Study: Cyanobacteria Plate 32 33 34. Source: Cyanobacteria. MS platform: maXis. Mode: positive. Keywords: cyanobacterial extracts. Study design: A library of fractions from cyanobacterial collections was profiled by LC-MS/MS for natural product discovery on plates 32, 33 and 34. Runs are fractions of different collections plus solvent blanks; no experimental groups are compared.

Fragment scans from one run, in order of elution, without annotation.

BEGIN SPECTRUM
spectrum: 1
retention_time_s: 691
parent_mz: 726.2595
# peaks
723.487 = 10000; 679.460 = 8110; 724.485 = 8008; 607.407 = 7759; 563.379 = 7744; 665.442 = 7690; 175.132 = 7056; 117.092 = 6387
433.276 = 5854; 505.335 = 5801; 115.074 = 5552; 621.418 = 5117; 491.318 = 4514; 722.258 = 4448; 709.465 = 4397; 179.118 = 4348
389.250 = 4165; 482.315 = 4097
END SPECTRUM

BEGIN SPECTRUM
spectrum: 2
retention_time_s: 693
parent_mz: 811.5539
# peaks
811.553 = 10000; 791.288 = 8781; 175.135 = 6983; 765.267 = 6427; 491.318 = 6112; 665.452 = 5528; 115.074 = 5317; 593.387 = 5264
723.482 = 5157; 562.365 = 4919; 563.377 = 4868; 594.391 = 4868; 637.406 = 4868; 781.530 = 4787; 695.452 = 4761; 651.425 = 4733
765.513 = 4708; 680.466 = 4629
END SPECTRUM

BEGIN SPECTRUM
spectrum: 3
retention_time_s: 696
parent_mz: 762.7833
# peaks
665.444 = 10000; 607.403 = 8369; 762.782 = 8325; 491.317 = 7251; 759.765 = 7041; 505.333 = 6621; 723.485 = 6318; 621.417 = 6211
549.361 = 6162; 709.466 = 6025; 117.091 = 5908; 651.433 = 5776; 759.518 = 5166; 375.235 = 4644; 161.115 = 4541; 679.457 = 4451
758.521 = 4451; 724.491 = 4048
END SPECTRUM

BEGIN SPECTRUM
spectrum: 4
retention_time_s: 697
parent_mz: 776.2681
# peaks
776.272 = 10000; 679.458 = 1333; 665.446 = 1255; 723.486 = 1205; 773.794 = 1166; 505.334 = 1108; 535.343 = 997; 607.406 = 986
549.361 = 975; 447.293 = 961; 770.771 = 900; 709.474 = 839; 753.491 = 814; 179.115 = 792; 491.317 = 792; 563.375 = 772
695.459 = 744; 115.077 = 731
END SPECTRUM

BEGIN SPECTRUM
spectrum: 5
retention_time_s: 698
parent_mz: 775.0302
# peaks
775.032 = 10000; 505.333 = 3457; 607.399 = 2712; 608.411 = 2603; 175.131 = 2485; 549.362 = 2460; 535.339 = 2333; 117.092 = 2257
635.424 = 2147; 769.276 = 2130; 773.013 = 2113; 665.441 = 2104; 709.470 = 2054; 723.487 = 2020; 771.020 = 2020; 389.250 = 2012
447.294 = 1953; 651.428 = 1953
END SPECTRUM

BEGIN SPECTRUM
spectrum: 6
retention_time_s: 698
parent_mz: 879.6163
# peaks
879.614 = 10000; 563.379 = 5264; 621.418 = 4812; 876.593 = 4221; 679.458 = 3984; 737.498 = 3943; 389.249 = 3813; 186.124 = 3694
853.588 = 3684; 876.928 = 3662; 505.331 = 3599; 447.294 = 3491; 875.591 = 3384; 838.311 = 3062; 665.443 = 2708; 876.255 = 2664
875.342 = 2310; 115.076 = 2267
END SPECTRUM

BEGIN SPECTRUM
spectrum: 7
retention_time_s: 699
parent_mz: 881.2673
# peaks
881.268 = 10000; 879.617 = 4414; 879.278 = 3254; 447.291 = 2397; 233.175 = 2012; 621.419 = 2003; 117.092 = 1660; 679.457 = 1589
563.376 = 1580; 175.134 = 1462; 737.500 = 1279; 389.248 = 1274; 371.238 = 1227; 853.572 = 1194; 505.336 = 1147; 863.580 = 1119
878.297 = 1096; 781.529 = 1086
END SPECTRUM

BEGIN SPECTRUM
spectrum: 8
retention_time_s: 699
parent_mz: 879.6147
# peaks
879.616 = 10000; 563.376 = 4421; 117.089 = 3899; 876.930 = 3777; 737.500 = 3682; 447.289 = 3369; 679.456 = 3291; 175.137 = 3208
876.259 = 2666; 876.592 = 2637; 505.335 = 2515; 389.251 = 2495; 621.419 = 2334; 795.541 = 2201; 186.123 = 2191; 838.577 = 2191
864.323 = 2183; 665.444 = 2145
END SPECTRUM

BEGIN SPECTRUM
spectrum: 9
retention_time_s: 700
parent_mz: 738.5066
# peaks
738.506 = 10000; 447.293 = 6411; 505.334 = 5317; 734.497 = 4937; 173.118 = 4097; 607.403 = 3950; 563.379 = 3872; 723.490 = 3669
734.253 = 3630; 621.418 = 3269; 175.132 = 3064; 491.319 = 2957; 103.075 = 2947; 679.461 = 2849; 389.253 = 2781; 709.474 = 2781
734.752 = 2751; 117.090 = 2732
END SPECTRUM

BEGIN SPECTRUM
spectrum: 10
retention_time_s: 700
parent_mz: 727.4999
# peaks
727.498 = 10000; 447.295 = 8442; 723.489 = 7578; 549.360 = 7363; 665.443 = 6875; 563.376 = 6616; 607.402 = 6138; 621.418 = 5273
505.335 = 4963; 117.090 = 4766; 709.472 = 4351; 389.254 = 4341; 679.457 = 4309; 725.492 = 4041; 724.493 = 4009; 233.175 = 3728
722.986 = 3364; 540.357 = 3179
END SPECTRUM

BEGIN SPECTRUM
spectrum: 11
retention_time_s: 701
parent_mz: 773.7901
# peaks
175.133 = 10000; 505.334 = 9199; 621.416 = 9199; 117.089 = 9019; 497.311 = 8350; 607.403 = 7964; 771.270 = 7705; 739.506 = 7241
233.176 = 7192; 753.992 = 6597; 447.294 = 6470; 563.372 = 6416; 651.431 = 6367; 729.488 = 6108; 771.028 = 6108; 549.356 = 6030
433.276 = 5850; 665.446 = 5801
END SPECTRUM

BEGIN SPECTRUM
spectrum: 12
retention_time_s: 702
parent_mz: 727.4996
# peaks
725.487 = 10000; 727.502 = 9437; 665.443 = 8426; 607.404 = 8120; 723.490 = 7005; 549.365 = 6087; 433.277 = 5814; 709.472 = 5803
563.376 = 4932; 725.232 = 4932; 447.293 = 4850; 593.386 = 4552; 621.417 = 4484; 724.985 = 4415; 505.338 = 4347; 175.133 = 4150
389.251 = 4150; 491.320 = 3784
END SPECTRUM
